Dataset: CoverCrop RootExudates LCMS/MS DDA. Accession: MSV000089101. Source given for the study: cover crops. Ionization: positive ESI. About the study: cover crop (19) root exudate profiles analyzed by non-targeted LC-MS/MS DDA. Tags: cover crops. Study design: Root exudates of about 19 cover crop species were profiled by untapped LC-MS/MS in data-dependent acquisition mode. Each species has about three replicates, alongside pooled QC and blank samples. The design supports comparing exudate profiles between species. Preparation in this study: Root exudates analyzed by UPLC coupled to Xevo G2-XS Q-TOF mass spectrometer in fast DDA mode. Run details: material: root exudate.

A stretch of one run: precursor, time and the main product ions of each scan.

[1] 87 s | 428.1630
185.0936 (100)
248.1351 (74)
203.0584 (67)
100.1177 (55)
267.0934 (52)
249.1272 (20)
207.0863 (19)
207.0764 (16)
167.0850 (14)
237.0822 (13)
249.0925 (13)
370.0946 (12)
328.1152 (12)
298.0750 (11)
365.1334 (10)
151.0104 (10)
282.0734 (10)
266.1357 (9)
267.1069 (9)
286.0664 (9)
203.0413 (8)
233.0363 (8)
239.0764 (8)
142.1224 (7)
104.0563 (7)
216.0679 (7)
287.0716 (7)
312.1069 (7)

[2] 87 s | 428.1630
203.0527 (100)
185.0893 (71)
185.0992 (42)
248.1260 (34)
100.1122 (27)
167.0791 (18)
207.9565 (16)
154.9637 (16)
207.0776 (15)
318.0896 (14)
233.0103 (13)
248.0899 (11)
85.0320 (11)
239.0218 (10)
271.0378 (10)
283.1103 (9)
258.9751 (8)
315.0661 (8)
361.0527 (8)
158.0830 (8)
191.0793 (8)
249.0964 (8)
205.1041 (7)
207.0708 (7)
169.0436 (7)
266.1527 (7)
269.0645 (7)
287.0864 (7)

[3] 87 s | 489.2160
100.1152 (100)
254.0197 (10)
369.0754 (10)
294.0277 (9)
82.9116 (9)
55.0514 (8)
222.1077 (8)
412.0843 (7)
145.0570 (7)
238.0380 (6)
243.0414 (6)
139.0217 (6)
389.1100 (5)
329.0244 (5)
244.0919 (5)
299.0241 (5)
333.9547 (5)
427.0843 (5)
445.0948 (5)
273.9988 (5)
284.9435 (5)
426.0550 (5)
101.1131 (4)
200.0798 (4)
294.0138 (4)
444.9028 (4)

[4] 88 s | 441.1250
381.1309 (100)
100.1170 (39)
118.0817 (32)
268.9777 (28)
383.1361 (27)
368.8189 (24)
297.0166 (23)
355.7934 (20)
338.0000 (18)
338.8538 (18)
422.9788 (16)
160.0391 (16)
244.1543 (16)
376.7726 (15)
253.0054 (14)
135.0552 (14)
130.0457 (13)
279.0906 (13)
349.9280 (13)
356.0129 (13)
174.0280 (11)
248.8903 (11)
290.9661 (11)
151.0251 (11)
197.0874 (11)
198.0710 (11)
405.0445 (11)
405.1564 (11)

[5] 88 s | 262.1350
244.1545 (100)
96.0453 (32)
226.1444 (19)
144.0670 (18)
245.1574 (8)
178.1233 (6)
112.1124 (6)
97.0293 (5)
162.0777 (5)
115.0393 (4)

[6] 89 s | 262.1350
244.1544 (100)
96.0449 (30)
144.0667 (20)
226.1430 (16)
245.1606 (12)
97.0281 (9)
162.0773 (8)
115.0395 (6)
178.1239 (6)
127.0395 (4)

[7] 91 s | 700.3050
342.1933 (100)
100.1113 (46)
521.2518 (27)
100.1162 (17)
343.1944 (15)
558.1264 (11)
441.0921 (6)
595.3805 (6)
655.1519 (6)
423.1397 (6)
665.9487 (6)
682.9985 (6)
224.9058 (5)
490.1594 (5)
638.9132 (4)

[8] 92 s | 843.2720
843.2819 (100)
707.8121 (15)
745.7192 (12)
802.9546 (10)
699.4126 (9)
798.7821 (8)
710.0209 (8)
746.9973 (8)
798.8054 (7)
598.3461 (7)
619.4599 (7)
746.0488 (7)
798.1805 (7)
100.1135 (6)
114.8950 (6)
506.9815 (6)
595.9171 (6)
751.7510 (6)
747.9437 (6)
762.1558 (6)
237.0339 (6)
621.0511 (6)
457.8647 (5)
539.7861 (5)
549.9073 (5)
639.8806 (5)
699.8590 (5)
706.5870 (5)

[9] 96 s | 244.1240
96.0457 (100)
144.0664 (33)
115.0387 (23)
97.0342 (21)
226.1425 (19)
83.0888 (16)
112.1131 (14)
97.0267 (13)
127.0425 (11)
126.0592 (9)
178.1239 (8)
85.0319 (8)
162.0770 (8)
145.0538 (7)
83.0825 (6)
127.0373 (5)
126.0514 (5)

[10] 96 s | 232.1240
214.1457 (100)
114.0557 (75)
132.0654 (47)
72.0449 (17)
85.0277 (14)
83.0842 (10)
86.0649 (8)

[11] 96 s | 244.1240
96.0452 (100)
97.0301 (33)
144.0629 (22)
226.1413 (19)
144.0701 (18)
115.0398 (17)
178.1264 (15)
126.0583 (14)
55.0550 (9)
127.0406 (9)
120.0885 (9)
135.0844 (9)
162.0789 (8)
145.0502 (8)
84.0440 (8)
83.0877 (7)
99.0486 (6)
112.1107 (6)
97.0215 (6)
227.1505 (6)
98.0933 (6)
99.0826 (5)
97.0475 (5)
70.0712 (4)
138.9877 (4)

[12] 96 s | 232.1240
214.1463 (100)
114.0552 (25)
132.0657 (22)
72.0458 (17)
85.0304 (11)
114.0614 (10)
196.1350 (7)
83.0854 (7)
215.1447 (7)
134.0994 (6)
55.0581 (6)

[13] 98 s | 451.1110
226.1498 (100)
328.9974 (87)
289.0810 (60)
100.1086 (57)
322.0352 (46)
434.1959 (40)
244.1644 (39)
336.0981 (37)
230.9811 (36)
391.1299 (34)
258.1383 (30)
244.1559 (28)
168.0718 (28)
274.0194 (28)
226.1428 (26)
240.1596 (26)
276.0231 (26)
322.8895 (26)
246.1606 (25)
270.8753 (25)
307.9746 (25)
333.8419 (25)
229.0706 (24)
254.9575 (24)
404.7973 (24)
413.7267 (24)

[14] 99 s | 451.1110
289.0752 (100)
289.1042 (37)
321.9856 (31)
391.1270 (25)
360.9346 (23)
244.1480 (19)
244.1648 (18)
221.0805 (16)
337.8537 (16)
96.0445 (14)
229.0595 (14)
100.1094 (13)
379.0858 (13)
270.0912 (12)
374.9948 (12)
315.0524 (12)
159.0247 (11)
237.0896 (11)
286.9861 (11)
434.1907 (11)

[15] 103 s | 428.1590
203.0536 (100)
249.0894 (61)
267.0978 (56)
207.0748 (41)
248.1239 (24)
153.0710 (14)
249.1350 (11)
317.0735 (11)
248.1360 (11)
330.0911 (10)
237.0979 (9)
345.1124 (9)
237.0855 (8)
208.1426 (7)
266.1133 (6)
149.0287 (6)
100.1163 (5)
213.0082 (5)
258.1463 (5)
267.0561 (5)
281.9482 (5)
144.0645 (5)
223.1480 (5)
265.0951 (5)
329.0906 (5)
160.0669 (5)
220.8775 (5)
226.1434 (4)

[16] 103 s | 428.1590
203.0505 (100)
267.0986 (86)
248.1258 (52)
329.0899 (51)
249.0964 (39)
207.0822 (38)
203.0647 (23)
398.1821 (20)
249.0807 (19)
207.0722 (17)
266.1089 (12)
256.0215 (11)
338.1564 (10)
199.0192 (9)
125.0204 (8)
226.1506 (8)
375.1474 (8)
189.0756 (7)
268.9783 (7)
282.9623 (7)
351.9692 (7)
223.1153 (6)
226.1419 (6)
237.0900 (6)
243.0829 (6)
344.0837 (6)
125.0666 (6)
206.0664 (6)

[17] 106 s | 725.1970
725.2047 (100)
602.9729 (18)
331.0537 (8)
434.3492 (7)
463.2560 (7)
494.1006 (7)
173.0400 (6)
647.9458 (6)
421.1492 (6)
609.8696 (6)
489.0957 (6)

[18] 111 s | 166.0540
84.9596 (100)
103.0600 (32)
120.0781 (25)
120.0862 (18)
77.0403 (17)
103.0515 (11)
93.0734 (8)
104.0597 (7)
91.0533 (7)
95.0528 (5)
84.9368 (5)
121.0742 (4)

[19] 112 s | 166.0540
84.9618 (100)
77.0404 (35)
120.0799 (32)
103.0600 (22)
103.0517 (20)
121.0692 (14)
91.0545 (14)
134.9942 (11)
93.0698 (10)
104.0570 (8)
121.0413 (8)
91.0606 (7)
124.0729 (7)
121.0882 (6)
124.0434 (6)
118.0686 (5)
149.0555 (5)
80.0535 (5)
94.9439 (4)

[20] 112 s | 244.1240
96.0454 (100)
97.0296 (66)
144.0667 (38)
226.1433 (29)
115.0380 (22)
162.0787 (21)
83.0863 (19)
127.0359 (14)
127.0459 (13)
178.1242 (10)
85.0334 (9)
98.0978 (6)
112.1109 (6)
126.0544 (5)
226.1575 (5)
69.0319 (5)
97.0509 (4)
55.0548 (4)
126.0626 (4)

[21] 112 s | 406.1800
244.1548 (100)
245.1590 (10)
162.0770 (9)

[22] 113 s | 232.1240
214.1454 (100)
132.0668 (41)
114.0549 (28)
85.0288 (15)
72.0452 (11)
83.0844 (9)
196.1349 (8)
215.1454 (8)
84.0453 (4)

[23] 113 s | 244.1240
96.0444 (100)
97.0283 (50)
144.0650 (42)
115.0413 (23)
83.0853 (14)
226.1417 (14)
127.0385 (14)
162.0761 (12)
112.1112 (8)
99.0457 (6)
126.0567 (6)
178.1176 (5)
85.0269 (4)
55.0546 (4)

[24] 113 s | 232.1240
214.1448 (100)
132.0648 (53)
114.0557 (50)
72.0452 (17)
83.0854 (11)
215.1485 (11)
85.0319 (9)
85.0265 (6)
115.0385 (4)

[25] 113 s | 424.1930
244.1537 (100)
406.2064 (27)
262.1635 (18)
226.1456 (12)
407.2130 (10)
245.1584 (7)
262.1804 (6)
263.1724 (5)
178.1281 (4)

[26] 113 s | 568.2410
244.1543 (100)
550.2619 (52)
532.2420 (43)
190.1234 (34)
406.2147 (33)
324.1415 (32)
472.5397 (24)
262.1661 (23)
172.1397 (22)
178.1206 (21)
550.2246 (20)
113.0643 (19)
551.2638 (19)
258.1458 (18)
112.1182 (17)
404.1804 (17)
532.2616 (17)
201.0063 (16)
360.0289 (14)
145.0504 (14)
245.1633 (14)
144.0703 (13)
391.9097 (13)
551.2475 (12)
532.2261 (12)
228.1631 (11)
230.0736 (11)
407.0916 (11)

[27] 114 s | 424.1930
244.1549 (100)
406.2085 (59)
262.1699 (29)
226.1452 (20)
112.1108 (10)
151.0383 (6)
245.1577 (6)
262.1537 (4)
407.2010 (4)
178.1199 (4)

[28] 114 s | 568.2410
244.1552 (100)
550.2531 (83)
262.1656 (72)
406.2125 (63)
226.1433 (20)
406.1959 (15)
407.2055 (13)
284.0481 (12)
370.0100 (11)
192.0748 (10)
306.1143 (10)
352.1712 (10)
190.1326 (9)
232.1274 (9)
372.1467 (9)
226.1527 (9)
404.1953 (8)
163.0542 (8)
533.2431 (8)
208.1360 (8)
551.2446 (7)
337.1432 (7)
400.1409 (7)
465.1427 (7)
243.1457 (6)
287.1975 (6)
294.1413 (6)
323.0691 (6)

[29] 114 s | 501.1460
339.1195 (100)
321.1090 (36)
231.0730 (20)
213.0644 (18)
340.1305 (16)
276.0645 (14)
244.1617 (11)
197.0074 (11)
227.0873 (9)
258.1818 (9)
286.0414 (8)
231.1100 (8)
398.9362 (8)
340.0969 (7)
144.0693 (7)
328.1343 (6)
455.9102 (6)
332.1523 (5)
304.0659 (5)
97.0375 (5)
280.0057 (4)
270.0540 (4)

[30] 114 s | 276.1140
96.0458 (100)
240.1231 (66)
258.1343 (28)
158.0421 (18)
241.1336 (12)
112.1125 (11)
83.0866 (9)
258.1430 (8)
139.0756 (8)
176.0538 (8)
97.0493 (7)
178.1193 (6)
97.0274 (5)
100.1150 (5)
112.0390 (4)
140.0320 (4)

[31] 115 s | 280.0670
202.0586 (100)
202.0473 (73)
201.0461 (52)
201.0569 (46)
201.0369 (23)
129.0681 (19)
198.0398 (18)
125.0187 (14)
262.1604 (14)
154.9564 (11)
169.1018 (11)
120.0794 (9)
202.8721 (9)
203.0552 (9)
215.9953 (9)
136.0751 (8)
152.0437 (8)
123.0928 (8)
124.0744 (7)
207.0556 (7)
198.0782 (7)
163.0827 (6)
171.0234 (6)
171.9880 (6)
124.9395 (6)
174.0521 (6)
181.1706 (6)
263.1416 (6)

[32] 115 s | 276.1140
96.0448 (100)
240.1238 (54)
258.1311 (33)
178.1232 (20)
158.0416 (15)
176.0554 (10)
112.1111 (6)
158.0534 (6)
83.0876 (6)
194.1337 (6)
241.1269 (5)
83.0946 (5)

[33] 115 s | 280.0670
202.0500 (100)
201.0448 (73)
203.0537 (14)
174.0586 (12)
151.0892 (8)
264.0462 (7)
172.0533 (7)
135.9032 (6)
153.9257 (6)
196.1312 (6)
263.0872 (6)
131.0531 (5)
244.1485 (5)
108.0497 (5)
111.0437 (5)
112.1112 (5)
123.9922 (5)
139.9833 (5)
262.1110 (4)
91.0245 (4)
145.0157 (4)
251.1546 (4)

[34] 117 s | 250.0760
168.0288 (100)
168.0401 (20)
149.9137 (18)
160.0419 (17)
172.9356 (16)
133.0838 (13)
169.0348 (12)
159.0008 (11)
169.1023 (10)
124.0448 (9)
121.0702 (9)
161.0755 (9)
131.0424 (8)
91.0545 (7)
125.0239 (7)
125.0738 (7)
161.1233 (7)
147.0556 (7)
103.0285 (6)
106.0292 (6)
146.0409 (6)
217.1316 (6)
232.1285 (6)
191.0800 (6)
215.0433 (6)
232.0470 (6)
124.0406 (6)
55.0508 (6)

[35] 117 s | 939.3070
939.3058 (100)
821.8915 (11)
807.5054 (9)
462.9671 (7)
308.1060 (6)
145.0520 (5)
324.1201 (5)
503.0206 (5)
858.7701 (5)

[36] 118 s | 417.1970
255.1689 (100)
255.1839 (33)
327.1728 (23)
137.0730 (16)
258.9977 (15)
154.0421 (13)
155.0815 (11)
222.1192 (9)
224.0721 (8)
256.1764 (8)
86.0966 (8)
217.0865 (8)
201.9857 (7)
226.1262 (7)
304.1712 (7)
155.0391 (7)
259.1214 (7)
354.1621 (7)
70.0372 (6)
185.1641 (6)
129.0488 (6)
181.0143 (6)
338.0208 (6)
400.1486 (6)
115.0412 (6)
175.0874 (6)
225.0676 (6)
256.9801 (5)

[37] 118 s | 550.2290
532.2420 (100)
370.1854 (57)
533.2403 (19)
514.2296 (14)
371.1827 (10)
257.1167 (5)

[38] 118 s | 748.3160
730.3196 (100)
568.2542 (56)
262.1635 (55)
730.3002 (50)
500.1405 (39)
463.1651 (33)
541.1799 (33)
378.0448 (31)
244.1496 (29)
722.1619 (27)
731.3138 (26)
551.2528 (25)
244.1645 (24)
578.5777 (24)
691.9851 (24)
659.0132 (23)
546.1423 (22)
580.9662 (22)

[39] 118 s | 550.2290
532.2418 (100)
370.1875 (47)
533.2436 (23)
514.2357 (9)
371.1972 (5)
244.1619 (5)

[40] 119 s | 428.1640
203.0560 (100)
248.1290 (58)
226.1457 (16)
329.0895 (9)
204.0564 (8)
340.8653 (5)
217.0619 (4)

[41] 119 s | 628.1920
628.2008 (100)
452.1903 (22)
178.1174 (19)
434.1692 (14)
452.1754 (11)
276.1473 (8)
263.1601 (8)
376.2431 (8)
434.1920 (7)
222.1100 (6)
316.1643 (6)
432.1931 (6)
566.2150 (6)
459.9145 (6)
178.1282 (5)
416.0934 (5)
539.1426 (5)
379.2790 (5)
262.1696 (5)
369.9788 (4)
507.4786 (4)
592.1656 (4)
611.2188 (4)
258.1183 (4)
386.0388 (4)
416.1711 (4)
560.5435 (4)
158.0499 (4)

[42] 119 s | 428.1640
203.0552 (100)
248.1298 (42)
249.1308 (14)
329.0909 (9)
226.1461 (8)
204.0546 (8)
330.0896 (6)
341.0380 (6)
317.0924 (6)
230.1304 (5)
227.1465 (4)
300.1032 (4)
280.0346 (4)

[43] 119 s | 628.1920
610.2075 (100)
452.1921 (61)
434.1725 (60)
517.4605 (59)
258.1406 (56)
592.1909 (48)
140.0387 (47)
222.1150 (46)
611.2803 (40)
434.1604 (40)
258.1288 (37)
178.1275 (32)
259.1399 (28)
279.0913 (27)
97.0294 (25)
142.1218 (25)
466.0892 (25)
277.1539 (23)
452.1428 (23)
453.1788 (23)
542.7066 (23)
567.2322 (23)
141.0198 (22)
222.0071 (22)
395.1590 (22)
276.1477 (21)
416.1561 (21)
178.1213 (20)

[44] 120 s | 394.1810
214.1456 (100)
196.1334 (77)
376.1965 (61)
232.1574 (28)
196.0227 (22)
244.1501 (19)
215.1497 (15)
87.0457 (13)
169.1270 (12)
233.1544 (12)
195.0467 (11)
114.0562 (11)
197.1306 (11)
262.0745 (10)
286.9962 (10)
244.1575 (10)
219.0650 (9)
341.0581 (8)
129.0556 (8)
177.0557 (8)
226.1268 (7)
112.1102 (7)
146.1814 (7)
249.0938 (7)
290.8059 (7)
390.3008 (7)
231.0293 (6)
348.1614 (6)

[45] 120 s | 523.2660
118.0851 (100)
118.0945 (15)
406.2037 (14)
279.1009 (12)
407.2056 (9)
271.1110 (9)
119.0956 (8)
492.5383 (8)
119.0889 (8)
403.0633 (8)
263.1115 (7)
332.9320 (7)
361.1505 (7)
523.2642 (7)
156.0798 (6)
483.0981 (6)
267.0653 (6)
286.0521 (6)
228.0494 (5)
244.1591 (5)
256.0779 (5)
221.1284 (5)
233.9987 (5)
309.1273 (5)
417.9681 (4)
464.9768 (4)
220.0850 (4)
370.0805 (4)

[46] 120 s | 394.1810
214.1442 (100)
196.1328 (77)
376.1963 (60)
232.1575 (59)
244.1537 (41)
233.1678 (29)
198.1648 (25)
196.1468 (18)
227.9938 (16)
244.1679 (12)
132.0658 (12)
197.1364 (12)
232.0865 (11)
169.9810 (11)
178.1163 (11)
273.0116 (10)
87.0385 (10)
115.0452 (10)
190.1372 (10)
263.1450 (9)
165.0693 (9)
85.0276 (8)
157.0615 (8)
304.1706 (8)
235.0753 (8)
133.0732 (7)
178.0869 (7)
96.0374 (7)

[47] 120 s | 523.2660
118.0890 (100)
406.2119 (30)
308.0146 (28)
342.1459 (14)
327.0238 (10)
242.0761 (9)
326.9533 (9)
224.0609 (7)
337.9617 (6)
331.2130 (6)
304.1836 (6)
487.1651 (6)
217.0883 (6)
377.0552 (6)
119.0899 (5)
271.1296 (5)
305.1336 (5)
437.0841 (5)
357.0898 (5)
370.1985 (5)
397.1222 (5)

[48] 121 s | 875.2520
875.2499 (100)
479.1303 (5)
722.2090 (4)
632.1745 (3)
632.6733 (3)
479.1141 (3)
785.2194 (2)
127.0377 (2)
722.6945 (2)
289.1072 (2)
569.1547 (1)
145.0629 (1)
569.6506 (1)
728.8674 (1)
651.1406 (1)
722.1714 (1)
173.0516 (1)
218.8166 (1)
632.1517 (1)
794.2435 (1)
797.2656 (1)
678.1603 (1)
654.1973 (1)
229.0733 (1)
326.0872 (1)
307.0966 (1)
632.6478 (1)
723.2288 (1)

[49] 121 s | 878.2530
878.2587 (100)
393.8492 (3)
788.2439 (3)
344.0850 (2)
871.2764 (2)
873.4647 (1)
327.0965 (1)
526.0766 (1)
788.7426 (1)
229.0693 (1)
329.0883 (1)
705.1585 (1)
788.1999 (1)
309.0907 (1)
655.1725 (1)
665.7622 (1)

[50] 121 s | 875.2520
875.2480 (100)
785.7229 (6)
722.1991 (5)
722.7056 (5)
479.1364 (4)
632.1644 (3)
786.2217 (3)
479.1217 (3)
263.0659 (2)
145.0553 (2)
398.0973 (2)
271.0770 (2)
569.6519 (2)
326.0788 (2)
405.0801 (2)
570.1589 (1)
867.2397 (1)
642.1762 (1)
407.1051 (1)
785.2413 (1)
329.0990 (1)
685.1335 (1)
829.5565 (1)
263.0582 (1)
815.2259 (1)
205.0799 (1)
846.7012 (1)
632.6818 (1)

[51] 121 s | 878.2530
878.2531 (100)
724.9879 (5)
636.1918 (3)
863.2488 (2)
307.1036 (2)
800.2198 (2)
535.9888 (2)
632.2322 (2)
833.7340 (2)
861.0422 (2)
861.7657 (2)
633.6619 (2)
818.7367 (2)
